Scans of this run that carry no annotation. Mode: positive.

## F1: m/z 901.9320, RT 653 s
578.5370 -> 132
601.5194 -> 1000
602.5320 -> 894
602.6366 -> 108
603.5394 -> 593
604.5175 -> 117
604.5400 -> 589
604.5703 -> 144
627.5411 -> 110
628.5103 -> 165
628.5421 -> 229
630.5435 -> 165
642.5397 -> 111
866.7594 -> 129
866.8455 -> 129
883.7664 -> 381
884.7362 -> 163
884.7784 -> 381

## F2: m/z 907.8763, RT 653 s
59.0628 -> 190
577.5175 -> 137
578.5198 -> 203
603.5363 -> 55
604.5411 -> 371
605.5396 -> 811
606.5483 -> 1000
607.5574 -> 865
608.5621 -> 828
609.5753 -> 165
610.5771 -> 135
633.5749 -> 109
634.5845 -> 194
890.8246 -> 69
904.9338 -> 42

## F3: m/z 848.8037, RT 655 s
547.4852 -> 43
549.5004 -> 279
549.5342 -> 94
551.5419 -> 302
561.5024 -> 43
563.4987 -> 29
563.5392 -> 308
575.5349 -> 824
577.5233 -> 68
577.5475 -> 115
589.5162 -> 77
589.5490 -> 104
589.5747 -> 40
591.5424 -> 126
591.5737 -> 36
603.5287 -> 37
831.7738 -> 137
848.7954 -> 1000

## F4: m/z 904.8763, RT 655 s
575.5057 -> 82
577.5176 -> 77
579.5358 -> 35
603.5347 -> 1000
605.5496 -> 896
607.5638 -> 300
631.5651 -> 141

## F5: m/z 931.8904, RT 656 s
580.5336 -> 74
601.5166 -> 263
602.5224 -> 500
603.5321 -> 157
604.5363 -> 248
605.5507 -> 70
606.5482 -> 123
607.5617 -> 170
608.5679 -> 324
629.5490 -> 413
630.5518 -> 953
631.5643 -> 360
632.5642 -> 1000
633.5840 -> 313
634.5832 -> 590
658.5817 -> 157
871.7717 -> 121
914.8252 -> 296

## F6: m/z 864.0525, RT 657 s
563.5386 -> 344
564.5421 -> 662
577.5178 -> 104
578.5217 -> 214
589.5542 -> 453
590.5580 -> 1000
846.7968 -> 254

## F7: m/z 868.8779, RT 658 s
579.5344 -> 287
580.5381 -> 910
581.5411 -> 1000

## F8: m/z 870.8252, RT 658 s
579.5219 -> 65
579.5378 -> 40
580.5373 -> 335
581.5394 -> 768
582.5460 -> 1000
583.5516 -> 545
599.4990 -> 51
868.7687 -> 174

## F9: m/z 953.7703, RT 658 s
846.5467 -> 37
868.7778 -> 462
871.7723 -> 1000
953.7681 -> 990

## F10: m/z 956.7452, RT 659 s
315.2693 -> 88
341.3058 -> 43
579.5336 -> 78
599.5020 -> 168
601.5129 -> 60
605.5471 -> 55
607.5671 -> 453
627.5328 -> 96
633.5780 -> 53
655.5651 -> 1000
657.5799 -> 170
659.5985 -> 256
661.6102 -> 79
683.5983 -> 150
871.7676 -> 206
921.8260 -> 41
939.8318 -> 655
956.7529 -> 198

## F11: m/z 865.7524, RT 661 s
563.5380 -> 70
564.5413 -> 150
565.5453 -> 330
566.5509 -> 250
567.5621 -> 146
568.5640 -> 129
577.4974 -> 59
578.5178 -> 96
579.5277 -> 93
580.5301 -> 84
589.5422 -> 30
590.5601 -> 248
591.5615 -> 598
592.5612 -> 478
593.5699 -> 41
594.5829 -> 41
848.8092 -> 213
865.7601 -> 1000

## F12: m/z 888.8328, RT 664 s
537.5206 -> 20
563.5394 -> 32
565.5568 -> 68
587.5365 -> 46
589.5565 -> 452
591.5710 -> 453
593.5897 -> 14
601.5185 -> 121
603.5319 -> 65
615.5700 -> 150
617.5914 -> 18
629.5491 -> 18
871.8141 -> 167
888.8291 -> 1000

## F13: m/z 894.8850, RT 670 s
579.5339 -> 547
593.5496 -> 44
607.5650 -> 1000
621.5820 -> 41

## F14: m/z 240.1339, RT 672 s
85.0417 -> 366
115.0142 -> 28
127.0868 -> 744
149.0232 -> 29
156.0773 -> 23
180.9771 -> 86
198.0844 -> 142
223.1276 -> 50
240.1339 -> 1000

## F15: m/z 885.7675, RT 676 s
394.1879 -> 15
825.5269 -> 20
825.5613 -> 26
869.7541 -> 27
869.8193 -> 56
882.9687 -> 27
885.7760 -> 1000

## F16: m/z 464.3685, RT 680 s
73.0472 -> 43
74.0974 -> 704
88.1107 -> 82
88.1202 -> 28
168.0685 -> 39
326.9906 -> 73
341.0261 -> 111
342.0193 -> 68
343.0229 -> 186
361.8393 -> 57
381.2117 -> 39
429.0834 -> 42
429.3598 -> 62
431.0868 -> 313
447.1120 -> 283
447.1288 -> 78
447.2523 -> 43
464.3741 -> 1000

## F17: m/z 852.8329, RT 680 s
537.5190 -> 38
551.4933 -> 41
551.5394 -> 261
552.5142 -> 42
565.5055 -> 58
565.5496 -> 193
579.5208 -> 104
579.5705 -> 1000
593.5580 -> 40
593.5844 -> 39
817.6672 -> 32
835.8054 -> 114
852.8295 -> 577

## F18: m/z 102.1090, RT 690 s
58.0682 -> 199
60.0474 -> 1000
60.0839 -> 376
74.0974 -> 111

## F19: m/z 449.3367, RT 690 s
59.0631 -> 926
449.3363 -> 1000

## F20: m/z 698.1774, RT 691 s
498.1536 -> 68
521.1392 -> 168
594.1674 -> 182
638.1606 -> 1000
698.1779 -> 603

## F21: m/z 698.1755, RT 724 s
521.1387 -> 118
594.1679 -> 193
638.1576 -> 1000
656.1671 -> 48
698.1805 -> 525

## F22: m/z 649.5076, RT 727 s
88.1120 -> 167
562.4016 -> 1000

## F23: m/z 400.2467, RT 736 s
88.1130 -> 1000
121.0688 -> 32
128.9558 -> 33
220.9088 -> 43
256.9662 -> 43
257.9741 -> 47
271.1578 -> 76
339.9721 -> 154
382.3145 -> 41
383.2669 -> 57
383.2932 -> 86
400.2501 -> 651

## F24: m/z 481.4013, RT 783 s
88.1124 -> 521
89.1159 -> 278
90.1186 -> 44
413.2574 -> 226
481.3952 -> 1000

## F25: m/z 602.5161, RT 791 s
88.1128 -> 525
212.1155 -> 71
525.2153 -> 61
602.5172 -> 1000

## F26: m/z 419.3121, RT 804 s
57.0720 -> 43
71.0881 -> 89
85.1025 -> 82
127.1471 -> 59
149.0222 -> 791
167.0375 -> 38
232.9680 -> 43
275.1659 -> 139
280.9289 -> 25
293.1714 -> 79
298.9514 -> 64
314.9672 -> 105
340.9409 -> 41
358.9468 -> 99
358.9609 -> 88
359.1281 -> 28
384.3161 -> 44
419.3160 -> 1000

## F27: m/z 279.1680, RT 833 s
98.9760 -> 1000
149.0232 -> 390
158.9964 -> 443
159.0324 -> 641
201.0460 -> 169
205.0859 -> 35
219.0535 -> 179
219.0895 -> 165

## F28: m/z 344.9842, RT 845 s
98.9845 -> 65
104.9925 -> 218
180.9777 -> 35
181.0155 -> 186
225.0101 -> 47
241.0696 -> 34
262.9804 -> 968
285.0885 -> 35
328.0123 -> 137
328.0831 -> 436
344.9834 -> 1000

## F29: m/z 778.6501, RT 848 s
193.0181 -> 38
221.0476 -> 187
473.3310 -> 292
713.5729 -> 48
725.6127 -> 114
743.6210 -> 1000
761.6363 -> 137
778.6596 -> 727

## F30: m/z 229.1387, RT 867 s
55.0588 -> 243
64.9787 -> 485
95.9646 -> 134
127.0892 -> 216
127.9545 -> 556
128.9536 -> 450
129.0547 -> 124
168.9639 -> 107
168.9825 -> 391
169.9648 -> 392
170.0928 -> 107
170.9693 -> 1000
187.1068 -> 187
187.1432 -> 280
187.1577 -> 112
187.9922 -> 656
188.0199 -> 112
211.1328 -> 317

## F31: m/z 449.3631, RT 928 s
59.0629 -> 1000

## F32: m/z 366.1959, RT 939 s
88.1131 -> 512
181.0585 -> 57
201.0436 -> 140
223.1100 -> 50
279.0934 -> 1000
324.1847 -> 38
366.1989 -> 429

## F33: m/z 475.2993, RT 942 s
251.0440 -> 233
256.9755 -> 34
295.1922 -> 168
307.1069 -> 288
355.2151 -> 20
363.1698 -> 607
387.0444 -> 96
414.9485 -> 50
414.9684 -> 193
415.1346 -> 214
415.2753 -> 29
419.2399 -> 294
475.2950 -> 1000

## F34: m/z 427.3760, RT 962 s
88.1146 -> 110
102.1292 -> 47
139.1122 -> 203
185.1158 -> 1000
262.9827 -> 203
315.2546 -> 167
323.0282 -> 112
344.9862 -> 261
410.2784 -> 32
427.3750 -> 841

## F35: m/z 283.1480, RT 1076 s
96.9511 -> 107
102.9692 -> 476
114.9617 -> 1000
162.9889 -> 187
163.0261 -> 342
171.0250 -> 247
182.0852 -> 34
222.9691 -> 63
223.0402 -> 114
223.0839 -> 102
227.0866 -> 253
238.8848 -> 66
241.0954 -> 53
241.1447 -> 33
266.1166 -> 38
283.1517 -> 708

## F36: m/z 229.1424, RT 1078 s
55.0532 -> 172
74.0640 -> 266
112.9267 -> 164
127.0855 -> 1000
128.0390 -> 87
129.0608 -> 175
168.9778 -> 201
169.0815 -> 301
170.9642 -> 101
171.0675 -> 303
193.1320 -> 107
211.1363 -> 747
212.1250 -> 337

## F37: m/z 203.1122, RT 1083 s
71.9508 -> 76
82.9989 -> 905
101.0090 -> 753
102.0899 -> 30
143.0545 -> 1000
161.0820 -> 227

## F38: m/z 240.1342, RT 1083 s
84.0853 -> 28
85.0407 -> 315
114.0268 -> 41
115.0081 -> 25
127.0858 -> 611
149.0230 -> 40
157.9703 -> 24
162.0040 -> 20
180.9803 -> 59
181.0284 -> 37
194.0933 -> 22
197.0916 -> 22
198.0933 -> 90
198.1305 -> 33
240.1332 -> 1000

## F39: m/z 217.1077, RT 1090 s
54.9878 -> 83
55.0564 -> 73
98.9758 -> 1000
114.9176 -> 264
115.9638 -> 75
155.0702 -> 188
156.9830 -> 35
157.0183 -> 583
158.0130 -> 59
158.9488 -> 188
172.9585 -> 92
173.0773 -> 73
174.9389 -> 215
175.9777 -> 62
217.1064 -> 435

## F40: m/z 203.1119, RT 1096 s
60.0457 -> 62
79.0531 -> 31
82.9994 -> 1000
101.0089 -> 603
101.9482 -> 141
101.9712 -> 35
102.1038 -> 35
111.0075 -> 48
143.0224 -> 178
143.0557 -> 916
161.9707 -> 73
162.0112 -> 58
203.1116 -> 354

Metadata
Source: Homo sapiens
This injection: material: plasma
Project: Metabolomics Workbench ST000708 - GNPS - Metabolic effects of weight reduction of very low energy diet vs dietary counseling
